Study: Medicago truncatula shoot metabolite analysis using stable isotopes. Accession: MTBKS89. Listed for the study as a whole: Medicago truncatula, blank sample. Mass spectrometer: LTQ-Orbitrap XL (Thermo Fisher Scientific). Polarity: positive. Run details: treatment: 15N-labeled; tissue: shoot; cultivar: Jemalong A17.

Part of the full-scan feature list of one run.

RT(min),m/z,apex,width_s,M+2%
6.66,1189.391,3.6e5,7,-
6.66,505.157,3.5e5,7,-
6.66,491.175,3.0e5,11,-
6.66,286.114,2.9e5,10,-
6.66,324.096,2.8e5,8,-
6.66,864.286,2.4e5,11,-
6.66,243.097,1.9e5,10,-
6.66,857.290,1.8e5,7,-
6.66,259.082,1.8e5,12,-
6.66,341.109,1.8e5,8,-
6.66,516.170,1.8e5,7,-
6.66,504.160,1.7e5,7,-
6.66,847.273,1.7e5,7,-
6.66,279.048,1.6e5,15,-
6.66,818.291,1.5e5,10,-
6.66,1188.394,1.4e5,7,-
6.66,339.115,1.3e5,6,-
6.66,353.120,1.2e5,11,-
6.66,144.066,1.2e5,11,-
6.66,269.087,1.2e5,7,-
6.66,360.143,1.2e5,10,-
6.66,863.289,1.2e5,8,-
6.69,523.188,7.6e5,8,-
6.69,289.092,5.4e5,10,-
6.69,544.199,5.0e5,11,22
6.69,475.178,5.0e5,13,-
6.69,865.284,4.8e5,11,9
6.69,458.188,4.8e5,8,-
6.69,1049.340,4.4e5,10,12
6.69,160.097,3.7e5,8,-
6.69,1065.314,3.5e5,10,-
6.69,127.039,3.5e5,11,-
6.69,547.191,3.4e5,11,-
6.69,163.073,3.3e5,8,-
6.69,533.156,3.3e5,7,-
6.69,505.190,3.1e5,7,-
6.69,576.226,3.0e5,8,-
6.69,361.135,2.9e5,8,-
6.69,382.146,2.2e5,8,-
6.69,579.217,2.2e5,7,-
6.69,886.316,2.1e5,8,-
6.69,504.193,2.1e5,7,-
6.69,704.215,1.9e5,7,-
6.69,162.076,1.9e5,8,-
6.69,281.082,1.8e5,8,-
6.69,419.153,1.8e5,13,-
6.69,1161.407,1.5e5,10,-
6.69,385.137,1.4e5,8,-
6.69,1386.502,1.4e5,7,-
6.69,577.222,1.3e5,5,-
6.69,730.299,1.2e5,8,-
6.69,889.307,1.2e5,7,-
6.71,134.081,6.4e5,8,-
6.71,504.206,4.5e5,7,-
6.71,362.098,4.2e5,8,-
6.71,205.074,3.2e5,18,-
6.71,477.195,3.0e5,7,-
6.71,503.209,2.1e5,7,-
6.71,211.552,1.8e5,12,-
6.74,161.093,6.5e5,10,38
6.74,447.172,2.3e5,7,-
6.74,627.235,2.3e5,7,-
6.74,465.182,1.3e5,9,-
6.77,649.217,5.0e5,7,-
6.77,569.230,4.8e5,7,-
6.77,644.262,4.4e5,9,-
6.77,153.076,3.7e5,9,-
6.77,105.055,3.4e5,9,-
6.77,665.191,2.7e5,7,-
6.77,418.169,2.5e5,7,-
6.77,303.142,2.2e5,9,-
6.77,330.176,2.2e5,7,-
6.77,465.162,2.0e5,7,-
6.77,270.119,1.6e5,7,-
6.77,417.172,1.5e5,7,-
6.77,204.087,1.2e5,15,-
6.77,464.165,1.2e5,7,-
6.80,223.095,5.6e5,9,-
6.80,205.119,5.1e5,7,-
6.80,207.113,3.7e5,7,-
6.80,205.084,2.5e5,9,-
6.80,222.098,2.0e5,9,-
6.80,672.257,1.6e5,9,-
6.80,187.108,1.6e5,7,-
6.80,295.103,1.3e5,9,-
6.83,449.177,6.6e5,7,-
6.83,144.079,2.2e5,9,-
6.83,679.228,2.2e5,7,-
6.83,448.180,1.7e5,7,-
6.83,219.006,1.6e5,22,-
6.83,495.172,1.5e5,7,-
6.83,223.077,1.4e5,14,-
6.83,360.187,1.4e5,8,-
6.83,190.119,1.3e5,9,-
6.83,447.183,1.2e5,10,-
6.88,241.087,2.3e5,16,-
6.88,177.089,1.6e5,8,-
6.88,129.066,1.2e5,9,-
6.91,412.151,7.1e5,6,-
6.91,413.148,5.7e5,6,-
